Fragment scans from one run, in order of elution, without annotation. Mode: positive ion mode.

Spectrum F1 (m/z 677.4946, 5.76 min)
ProductMz  Abundance
87.0395  16
99.0730  9
101.0894  19
108.0806  49
115.0703  11
117.0867  78
118.0903  7
119.0951  6
137.1027  32
146.1094  8
157.1192  10
159.1327  11
166.1245  39
174.1174  6
175.1282  62
184.1375  7
195.1476  10
204.1504  48
233.1734  66
262.1945  9
279.1430  8
291.2211  10
291.7267  9
337.1027  42
349.2534  11
365.1335  45
366.1332  13
389.2609  10
445.3157  10
483.3603  6
674.4120  100
674.4885  25
674.9067  53
674.9813  11
675.4128  40
675.5045  13

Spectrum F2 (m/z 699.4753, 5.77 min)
ProductMz  Abundance
108.0792  1
166.1284  1
173.0550  1
186.1229  1
189.1084  1
208.0965  1
215.1402  2
217.1738  1
243.0857  1
251.2263  1
273.1813  3
274.1860  1
323.0802  1
337.0978  1
372.2126  1
395.2607  1
397.2458  1
441.2460  1
507.8140  1
531.2976  1
561.3616  1
621.4132  1
641.7404  1
658.5527  1
660.2220  1
680.5549  1
689.5051  1
696.4250  13
696.9230  14
697.0192  2
697.3828  1
697.4244  4
697.4903  5
697.9404  2
699.4761  100

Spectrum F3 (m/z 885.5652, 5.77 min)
ProductMz  Abundance
117.0859  2
441.3735  66
442.3750  28
443.3776  7
444.3857  1
489.3407  1
533.3568  4
534.3755  2
577.3885  4
595.3181  2
864.5876  2
865.5727  3
883.5635  2
883.6227  2
885.5654  100

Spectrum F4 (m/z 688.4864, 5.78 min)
ProductMz  Abundance
81.0242  18
87.0382  16
99.0748  26
101.0917  16
117.0872  100
157.0977  40
157.1203  18
175.1312  74
186.1221  94
215.1422  63
233.1689  15
234.1740  14
244.1676  50
264.1824  13
273.1880  51
291.2098  15
302.2106  26
331.2258  25
332.2242  13
389.2576  20
445.2725  13
447.3002  39
503.3239  12
505.3362  34
506.3340  17
561.3572  13
563.3708  32
619.4077  20
621.4213  21
622.4186  13
679.4615  23
680.4639  13
685.4058  29
685.4731  19
685.9017  18
686.4296  13

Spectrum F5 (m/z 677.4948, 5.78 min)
ProductMz  Abundance
87.0381  13
99.0746  19
108.0802  46
115.0710  25
116.0720  6
117.0863  85
137.1039  48
157.1182  22
158.1195  9
166.1249  27
175.1296  100
176.1342  9
195.1410  8
204.1528  71
224.1618  7
233.1734  90
234.1788  7
262.1951  25
271.1973  7
291.2168  20
291.7158  11
309.2339  6
320.2346  11
337.1028  28
348.2417  7
349.7572  7
365.1351  47
366.1353  8
367.2695  7
425.3060  7
673.4780  7
674.4114  54
674.4847  11
674.9146  52
675.4172  35
675.9146  6

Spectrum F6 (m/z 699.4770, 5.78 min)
ProductMz  Abundance
85.0955  1
166.1196  1
175.1320  2
177.1093  1
215.1443  1
235.1613  1
244.1653  2
263.2335  1
273.1870  2
302.2111  1
313.2798  1
360.2678  1
389.2545  2
415.2330  1
447.2946  1
470.2899  1
505.3360  1
509.3902  1
563.3743  2
564.3740  1
679.4568  1
687.4778  1
688.9966  1
696.2181  1
696.4235  11
696.4853  1
696.5535  1
696.9227  9
697.0009  3
697.3462  1
697.4278  5
697.4993  3
699.4771  100

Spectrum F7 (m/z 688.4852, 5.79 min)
ProductMz  Abundance
81.0255  24
99.0747  19
101.0904  17
115.0706  25
117.0874  52
118.0885  11
157.1195  18
175.1319  51
185.1133  21
186.1212  100
187.1230  10
215.1447  52
233.1738  50
235.1592  15
244.1649  49
272.1762  10
273.1883  33
291.2152  15
302.2097  18
331.2234  12
331.7307  11
371.2417  13
389.2497  22
418.8031  11
445.2678  12
447.3007  30
505.3370  17
563.3793  16
619.4079  12
621.4208  20
622.4244  14
679.4553  13
685.4031  12
686.4559  37
686.9497  29
688.4784  12

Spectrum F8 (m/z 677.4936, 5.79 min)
ProductMz  Abundance
87.0379  12
99.0742  28
101.0916  14
108.0807  50
115.0703  27
116.0764  7
117.0866  77
137.1021  28
157.1196  19
159.1373  9
166.1232  37
175.1297  100
176.1353  9
195.1471  14
204.1516  39
224.1689  7
233.1737  87
251.1821  8
262.1937  25
291.2162  45
291.7199  7
292.2222  8
309.2299  10
337.1019  18
349.2607  8
365.1362  46
366.1439  12
367.2631  15
483.3505  6
674.4114  41
674.4777  14
674.8613  6
674.9119  39
675.4120  14
675.4827  8
675.9215  10

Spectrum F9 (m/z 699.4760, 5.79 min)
ProductMz  Abundance
81.0248  1
117.0859  2
175.1282  1
186.1217  2
215.1441  5
227.1355  1
233.1770  1
244.1685  2
273.1812  1
302.2149  1
331.2086  1
389.2545  2
427.3316  1
447.2974  1
476.3321  1
505.3477  1
523.2836  1
533.3949  1
563.3777  1
603.4191  1
688.4748  1
695.4417  1
696.4230  5
696.4890  1
696.6208  1
696.9316  3
697.0062  4
697.4165  2
697.4905  4
697.9150  1
699.4763  100

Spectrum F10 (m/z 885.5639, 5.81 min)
ProductMz  Abundance
133.0816  1
313.2340  1
323.0858  2
324.0883  1
357.2607  1
367.1097  3
401.2934  1
411.1433  1
427.2949  1
441.3796  2
445.3237  1
455.1562  1
456.1682  1
471.3279  2
489.3333  3
490.3562  1
499.1860  1
507.2750  1
515.3483  1
516.3560  1
533.3649  6
534.3694  2
551.2911  2
577.3917  3
595.3235  2
621.3993  1
639.3466  1
651.4099  1
864.5856  2
881.2815  1
881.6215  1
882.5983  1
883.5472  2
883.6528  1
883.6990  1
885.5663  100

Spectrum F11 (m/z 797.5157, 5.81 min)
ProductMz  Abundance
227.1404  1
279.0597  1
299.1861  1
323.0875  2
326.2246  1
344.8890  1
357.2603  1
367.0813  1
367.1152  2
367.1528  1
383.2787  1
384.2820  1
401.2876  1
411.1420  2
427.3053  3
445.3115  4
446.3133  1
463.2465  1
471.3291  2
485.2678  1
489.3383  6
490.3439  3
499.1920  1
525.3566  1
533.3596  1
534.3631  1
551.2850  2
619.4159  1
737.5064  1
776.5396  1
777.5530  1
793.5530  1
794.4606  1
794.5767  1
795.5385  4
797.5151  100

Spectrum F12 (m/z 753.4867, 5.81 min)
ProductMz  Abundance
87.0356  1
117.0850  1
166.1239  1
215.1492  1
233.1748  1
291.2148  2
323.0861  1
337.1073  2
366.9556  1
367.1147  4
368.1136  1
383.2741  2
401.2879  2
402.2913  1
411.1385  2
415.3136  1
427.3075  2
428.3043  2
431.2216  1
443.2774  2
445.3142  5
446.3175  1
489.3392  4
490.3496  1
507.2733  1
525.2734  1
734.5154  1
737.5067  1
749.4567  1
749.5409  1
750.1599  1
751.4477  2
751.4865  3
751.5180  3
751.6185  1
753.4889  100

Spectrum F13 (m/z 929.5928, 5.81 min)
ProductMz  Abundance
163.0898  1
213.0497  1
323.0795  1
367.1116  1
401.2837  1
407.3727  1
411.1354  2
419.2162  1
445.3177  2
455.1376  1
455.1679  1
471.3324  2
472.3266  1
482.3807  1
489.3365  2
490.3603  1
515.3447  1
533.3676  4
534.3694  2
551.2877  1
577.3992  3
589.4662  1
595.3292  1
596.3249  1
598.4924  1
622.4317  1
639.3487  1
668.8254  1
908.6080  1
908.6617  1
909.6072  2
925.5599  1
926.6245  1
927.5739  1
927.6442  1
929.5922  100

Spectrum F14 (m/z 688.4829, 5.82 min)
ProductMz  Abundance
87.0376  14
115.0711  42
117.0861  59
156.0934  19
157.0982  21
157.1188  19
175.1302  24
185.1150  89
186.1219  100
214.1337  34
215.1437  34
233.1749  31
235.1646  18
244.1639  59
255.1550  13
273.1834  54
291.2149  16
302.2039  32
302.7101  24
331.2221  26
387.2389  15
389.2501  34
390.2479  14
447.2905  32
503.3266  14
505.3331  22
561.3649  15
563.3843  39
621.4183  34
679.4616  14
685.4078  23
685.4715  22
685.8907  16
685.9340  13
686.4657  21
688.4873  31

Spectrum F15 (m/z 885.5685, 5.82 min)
ProductMz  Abundance
117.0878  1
233.1904  1
273.2125  1
323.0885  1
357.2606  2
367.1138  1
375.1964  1
383.2686  1
401.2466  1
401.2879  1
411.1404  1
412.1351  1
427.3020  1
445.3181  3
455.1724  1
463.2487  1
471.3317  1
489.3438  3
490.3433  1
499.1950  1
515.3467  1
533.3615  4
534.3653  1
535.3810  1
551.2945  1
577.3929  1
579.2828  1
595.3207  1
821.5632  1
864.5924  2
865.5911  1
881.5587  1
881.6006  1
883.5168  1
883.6186  2
885.5663  100

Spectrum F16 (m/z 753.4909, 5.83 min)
ProductMz  Abundance
79.0549  1
117.0871  1
166.1215  1
186.1182  1
226.0564  1
233.1167  1
233.1701  1
243.1196  1
253.1857  1
267.1211  1
287.1414  1
316.2250  1
323.0815  2
324.0901  1
339.2654  1
367.1107  4
383.2727  2
401.2914  1
411.1356  1
415.3369  1
445.3145  6
446.3189  2
463.2458  1
489.3523  2
496.8198  1
507.2768  1
574.8796  1
720.9968  1
732.5003  1
733.5156  1
736.4929  1
749.5034  1
750.4999  2
751.4348  1
751.5158  4
753.4889  100

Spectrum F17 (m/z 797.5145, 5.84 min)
ProductMz  Abundance
133.0814  1
157.1184  1
186.9817  1
221.1419  1
302.1981  1
323.0854  1
337.1093  1
356.1342  1
365.1443  1
367.1162  3
380.7526  1
383.2767  1
384.2780  1
401.2883  1
411.1401  2
427.3019  2
445.3080  3
446.3160  2
457.2632  1
479.3622  1
489.3385  3
490.3387  1
491.3527  1
507.2713  1
533.3647  1
533.4140  1
620.5187  1
737.5088  1
776.5153  1
788.8246  1
793.4669  1
793.5399  1
794.5908  1
795.5452  3
795.6411  1
797.5165  100

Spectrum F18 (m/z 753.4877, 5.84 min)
ProductMz  Abundance
108.0817  1
117.0869  3
137.1036  1
175.1303  2
229.2250  1
233.1618  1
243.1085  1
280.0677  1
285.1943  1
320.9243  1
323.0890  3
357.2549  2
367.1163  4
383.2766  1
401.2829  3
411.1203  1
445.3181  6
446.3166  3
447.9713  1
460.1898  1
463.2395  2
489.3450  2
490.3376  1
496.3336  1
507.2614  1
525.2866  1
665.4368  1
679.4698  1
737.5060  1
738.1767  1
738.4697  1
750.4712  1
750.5622  1
751.4458  3
751.5211  4
753.4880  100

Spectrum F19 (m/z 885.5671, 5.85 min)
ProductMz  Abundance
203.1825  1
323.0915  1
357.2641  1
367.1127  2
384.2780  1
401.2874  2
411.1428  1
427.3074  1
428.2931  1
437.2311  1
439.3577  1
445.3200  2
445.3582  1
446.3307  1
451.3833  1
455.1644  1
463.2333  1
471.3309  1
472.3299  1
489.3417  4
490.3406  1
491.3451  1
507.2635  1
526.2948  1
533.3699  3
534.3773  1
577.3947  2
578.3909  1
595.3153  2
864.5859  1
865.5206  1
865.5970  1
881.6417  1
883.5416  1
883.6198  1
885.5657  100

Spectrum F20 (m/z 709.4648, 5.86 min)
ProductMz  Abundance
117.0861  6
133.0764  1
137.1022  2
173.1140  1
175.1332  3
176.1333  1
195.1478  2
204.1494  2
233.1710  2
236.1295  1
247.1425  1
262.1926  1
291.2177  2
295.2244  1
313.2412  3
323.0865  4
343.2652  1
357.2661  2
365.1339  7
366.1517  1
367.1353  1
383.2780  1
401.2857  5
402.2931  2
427.2912  1
437.2324  1
445.3119  2
446.3123  1
481.2603  1
524.9372  1
541.2328  1
552.8051  1
706.5007  1
707.3967  8
707.4791  4
709.4619  100

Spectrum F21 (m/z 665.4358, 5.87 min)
ProductMz  Abundance
85.0978  2
87.0379  3
101.0907  2
115.0639  2
117.0882  2
159.1400  1
199.1322  2
204.1566  2
218.1503  2
233.1703  3
239.1166  1
243.1210  1
243.1537  1
279.0602  2
291.2121  2
323.0824  3
349.1749  3
357.2622  5
365.1393  2
387.1541  2
401.2823  13
402.2828  4
437.2295  3
445.3131  1
463.2417  3
481.2473  2
496.2874  2
579.3304  2
643.5876  2
649.6318  3
661.5165  1
662.4370  3
662.9659  2
663.4297  5
663.4675  7
665.4373  100

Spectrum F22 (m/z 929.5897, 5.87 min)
ProductMz  Abundance
177.1016  1
181.1535  1
215.1389  1
323.0877  1
339.2512  1
367.1161  2
383.2747  1
401.2952  2
411.1413  2
427.3058  1
445.3136  4
452.2469  1
472.3414  1
481.2476  1
489.3370  5
490.3397  1
507.2716  1
515.3517  1
533.3586  3
534.3658  2
551.2949  1
577.3917  3
578.3989  1
595.3147  2
596.3295  1
641.4322  1
667.5239  1
707.1822  1
898.3976  1
908.6016  2
909.6111  1
925.6415  1
926.8487  1
927.5920  1
927.6317  2
929.5917  100

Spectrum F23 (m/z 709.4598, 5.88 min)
ProductMz  Abundance
83.0823  1
99.0758  2
108.0823  7
117.0869  6
137.0992  1
157.1177  3
166.1248  4
175.1298  5
176.1255  1
195.1445  1
204.1511  2
215.1710  1
233.1732  6
234.1765  2
262.1961  5
309.2245  1
323.0839  8
339.2519  1
349.2572  2
357.2616  3
365.1343  4
366.1383  2
367.2696  1
401.2897  9
402.2930  2
425.3119  1
445.3109  2
446.3179  1
481.2551  2
489.3312  1
689.4805  1
706.4501  1
707.3970  6
707.4794  4
707.9491  1
709.4619  100

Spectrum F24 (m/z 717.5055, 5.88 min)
ProductMz  Abundance
81.0269  10
99.0761  17
101.0900  17
115.0712  13
117.0876  28
157.0987  25
163.0758  8
175.1294  37
176.1234  10
177.1172  10
186.1205  100
214.1392  8
215.1432  51
233.1755  15
235.1636  8
244.1643  64
245.1684  12
255.1559  22
273.1875  27
291.2178  17
302.2039  10
311.2056  8
380.8713  8
389.2482  17
447.2981  9
505.3385  18
563.3740  28
603.3990  8
621.4080  10
679.4551  11
680.4585  23
715.3716  10
715.4332  12
715.5126  33

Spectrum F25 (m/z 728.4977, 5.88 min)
ProductMz  Abundance
87.0400  2
99.0751  3
115.0718  3
117.0859  6
118.0881  5
133.0803  3
157.0973  5
157.1181  4
166.1279  2
175.1282  8
186.1232  3
215.1808  2
233.1769  4
234.8376  2
244.1659  4
264.1719  3
291.2147  3
293.2009  2
302.2121  3
337.1033  26
338.1057  5
413.2635  2
447.2917  3
487.3641  3
505.3402  2
621.4269  2
679.4730  3
724.9740  2
725.3975  3
725.4479  4
725.5156  3
725.9631  3
726.0250  3
726.4171  2
726.5166  3
728.4964  100

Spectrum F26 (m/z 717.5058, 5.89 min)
ProductMz  Abundance
81.0256  16
99.0760  28
101.0912  12
115.0713  19
117.0864  67
157.1013  28
158.1010  16
158.1197  13
175.1291  67
186.1232  100
197.1129  15
215.1437  62
233.1729  60
244.1648  70
273.1838  41
291.2189  29
291.7148  11
302.2090  31
326.2037  14
331.2288  18
371.2325  12
389.2512  54
421.3669  12
447.2983  35
448.3098  12
503.3213  23
505.3389  17
506.3435  11
563.3784  40
621.4229  13
677.4468  12
679.4586  41
714.5668  11
715.5298  28
717.4951  26

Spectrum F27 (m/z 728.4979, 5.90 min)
ProductMz  Abundance
99.0772  1
108.0851  1
117.0847  3
137.1018  4
141.1591  2
157.1162  1
166.1246  3
173.1128  2
175.1292  4
186.1227  3
187.1255  1
215.1485  2
233.1718  3
244.1694  4
275.0862  2
279.1964  2
291.2160  2
320.2352  1
337.1046  17
338.1016  4
371.2360  1
387.2289  1
389.2596  2
447.2917  3
459.2665  2
505.3211  2
563.3807  2
621.4196  2
679.4570  2
724.9575  2
725.4567  2
725.5464  1
725.9469  2
726.0138  4
726.5237  5
728.4958  100

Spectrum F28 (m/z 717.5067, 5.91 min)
ProductMz  Abundance
81.0233  15
99.0761  34
101.0901  18
115.0732  23
117.0868  87
157.1010  23
175.1300  80
185.1146  25
186.1227  100
206.1394  14
215.1431  95
233.1736  44
234.1729  15
244.1650  78
273.1913  49
291.2108  21
302.2065  52
331.2244  17
349.2565  13
389.2515  53
445.2808  14
447.2962  38
503.3315  12
505.3355  43
506.3399  24
545.3700  13
562.3621  15
563.3779  40
564.3849  12
603.4070  16
621.4153  26
622.4258  12
679.4634  23
680.4587  17
715.5353  20
717.5025  18

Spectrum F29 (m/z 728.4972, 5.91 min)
ProductMz  Abundance
87.0386  2
108.0807  3
117.0836  3
137.1022  2
157.1165  1
159.1357  1
166.1245  1
175.1264  3
186.1238  2
195.1452  1
215.1434  3
224.1691  1
231.1576  1
233.1747  3
235.1599  1
236.1284  1
244.1672  1
273.1902  2
302.2181  1
302.7086  1
337.1006  5
389.2424  1
390.2545  1
448.3008  1
505.3322  1
563.3654  2
621.4187  1
622.4282  1
679.4594  1
718.0065  1
724.9691  1
725.4266  2
725.5069  2
726.0153  3
726.5164  2
728.4962  100

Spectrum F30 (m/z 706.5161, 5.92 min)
ProductMz  Abundance
87.0378  15
99.0753  18
101.0910  21
108.0805  50
115.0700  21
117.0864  85
118.0902  7
137.1028  64
157.1191  21
158.1194  6
159.1369  6
166.1254  31
175.1303  100
195.1497  8
204.1538  75
224.1723  7
233.1739  71
251.1852  15
253.1870  6
262.1945  28
291.2165  35
291.7211  8
320.2353  8
323.0846  13
349.2557  12
357.2601  11
365.1403  11
367.2677  13
401.2906  21
425.3056  14
445.3127  13
483.3613  6
687.4857  14
702.9492  7
703.5124  15
704.4710  7

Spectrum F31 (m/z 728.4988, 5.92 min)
ProductMz  Abundance
81.0254  1
89.0554  1
99.0760  1
115.0704  1
116.0759  1
117.0873  3
137.1038  1
157.1005  1
175.1299  3
177.1081  1
186.1220  3
195.8021  1
196.1366  1
215.1456  2
229.2134  1
233.1721  2
273.1890  1
273.2424  1
291.2150  2
293.1952  1
298.8797  2
331.2291  1
337.1089  3
447.2992  1
505.3346  2
619.4019  1
621.4211  1
679.4651  2
680.4639  2
725.4293  2
725.5120  2
726.0322  2
726.4703  1
726.5421  2
726.9984  1
728.4976  100

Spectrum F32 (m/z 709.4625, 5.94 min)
ProductMz  Abundance
87.0385  6
99.0749  4
101.0903  5
108.0796  12
115.0692  10
117.0861  12
118.0905  2
137.1035  9
157.1187  4
166.1253  11
173.1151  2
175.1310  15
176.1301  2
195.1476  3
204.1528  13
233.1715  14
234.1747  2
262.1941  6
291.2141  5
292.2181  4
309.2323  2
320.2362  2
323.0880  6
347.2411  2
349.2577  3
357.2591  2
365.1347  4
401.2865  10
402.2962  2
445.3172  2
484.3543  2
706.4451  2
706.9741  4
707.4814  5
707.5316  2
709.4634  100

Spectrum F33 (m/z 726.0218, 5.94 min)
ProductMz  Abundance
87.0383  21
99.0732  24
101.0927  27
108.0805  57
109.0821  10
115.0718  47
117.0869  100
133.0820  10
137.1036  27
157.0985  12
157.1207  10
166.1265  34
175.1292  72
186.1215  14
193.1432  10
195.1380  10
224.1673  24
231.1588  16
233.1725  52
243.1568  11
273.1859  23
291.2192  18
302.1995  25
310.2276  9
389.2629  9
407.2969  17
447.2880  11
505.3378  23
563.3789  12
621.4279  14
662.4499  9
723.3688  11
723.4753  69
724.4075  13
724.4691  29
726.0215  29

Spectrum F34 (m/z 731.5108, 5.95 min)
ProductMz  Abundance
108.0810  7
117.0859  5
137.1036  3
166.1244  5
175.1302  8
186.1214  2
215.1505  2
233.1748  3
273.1876  2
291.2113  3
447.2918  3
563.3823  2
727.4921  6
727.9941  14
728.4969  100
728.9992  80
729.4349  3
729.5028  43
730.0016  14
731.5095  11

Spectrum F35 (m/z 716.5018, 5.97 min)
ProductMz  Abundance
81.0246  19
101.0891  20
115.0692  24
117.0859  38
156.0921  17
157.1000  48
160.1420  10
175.1315  36
177.1165  16
185.1127  48
186.1199  61
214.1378  17
215.1429  52
233.1714  14
235.1567  13
244.1645  40
273.1844  24
291.2124  14
302.2081  55
360.2508  13
387.2343  17
389.2639  28
445.2798  23
447.2870  41
448.2977  20
505.3372  24
561.3701  15
563.3864  27
619.4110  13
621.4172  19
635.3643  12
679.4664  11
713.4718  100
713.9727  70
714.4790  40
714.9721  22

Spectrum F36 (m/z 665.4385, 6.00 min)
ProductMz  Abundance
87.0371  1
111.1126  1
115.0676  1
137.1058  1
157.1195  1
166.0888  1
173.0716  1
279.0627  3
290.1423  1
313.2319  4
323.0843  3
339.2494  1
357.2619  7
358.2407  1
358.2773  1
365.1408  1
375.1941  1
377.4445  1
401.2869  5
402.2912  2
408.2138  1
419.2202  1
423.3712  1
428.4106  1
437.2217  1
578.3844  1
607.4164  1
635.4813  1
640.4210  1
644.5901  1
648.6390  1
663.2643  1
663.3949  1
663.4577  5
663.5463  1
665.4366  100

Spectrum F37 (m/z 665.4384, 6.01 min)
ProductMz  Abundance
108.0830  1
118.0892  1
137.1037  1
157.1166  1
161.0970  1
175.1319  1
235.0327  1
266.0215  1
279.0544  1
282.2734  1
314.2398  1
323.0860  3
357.2600  10
358.2701  1
383.2577  1
401.2880  3
419.2142  1
425.3137  1
430.0907  1
437.2345  1
438.7590  1
481.2575  2
495.2632  1
577.3865  1
602.3710  1
613.7693  1
638.9525  1
643.5891  1
645.4726  1
662.3432  1
662.4797  1
663.4052  1
663.4557  3
663.4982  2
663.8887  1
665.4359  100

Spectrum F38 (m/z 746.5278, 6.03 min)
ProductMz  Abundance
81.0246  13
87.0369  9
101.0914  15
115.0730  24
117.0869  46
157.1004  22
157.1169  14
175.1305  46
185.1141  16
186.1211  39
195.1437  10
215.1429  29
233.1696  24
234.1801  12
244.1651  36
273.1822  33
273.6956  11
302.2079  23
313.1992  12
331.2048  18
389.2500  20
447.2911  39
448.3047  10
467.3057  9
505.3414  15
561.3740  11
563.3774  22
621.4118  21
679.4616  9
680.4677  11
731.5036  11
732.5083  11
737.5007  19
743.5651  22
744.5586  16
744.8444  100

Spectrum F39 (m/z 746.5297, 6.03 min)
ProductMz  Abundance
81.0248  13
87.0370  13
99.0749  22
101.0924  13
115.0698  24
117.0873  54
157.1003  20
157.1179  19
175.1304  71
185.1146  30
186.1215  77
195.1472  17
206.1367  13
214.1339  13
215.1430  89
233.1732  44
243.1588  14
244.1635  96
255.1549  13
273.1870  65
291.2173  22
302.2102  36
302.7072  22
331.2261  54
349.2545  16
389.2494  27
447.2971  21
505.3347  22
563.3752  25
621.4147  28
622.4218  20
679.4641  30
737.5184  17
738.5132  13
743.5278  13
744.8440  100

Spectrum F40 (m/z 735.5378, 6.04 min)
ProductMz  Abundance
81.0225  13
87.0382  18
99.0769  29
101.0894  32
108.0821  71
115.0692  51
117.0870  100
137.1036  64
146.1106  15
157.1182  41
166.1248  53
175.1294  95
195.1455  22
204.1519  71
215.1497  13
233.1732  99
234.1770  16
247.8332  19
251.1917  17
262.1963  42
291.2127  63
291.7179  31
305.8673  13
320.2376  13
325.2170  15
349.2624  17
368.2761  13
407.3056  14
438.2951  13
467.3065  13
467.8096  14
483.3448  12
525.3495  27
732.4697  14
732.5146  29
733.5034  17

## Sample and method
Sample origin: Homo sapiens
Instrument: maXis
Study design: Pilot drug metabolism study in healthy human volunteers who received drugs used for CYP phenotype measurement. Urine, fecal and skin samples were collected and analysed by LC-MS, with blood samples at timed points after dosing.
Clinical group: healthy
Material: skin
Study: DrugMetabolism
Repository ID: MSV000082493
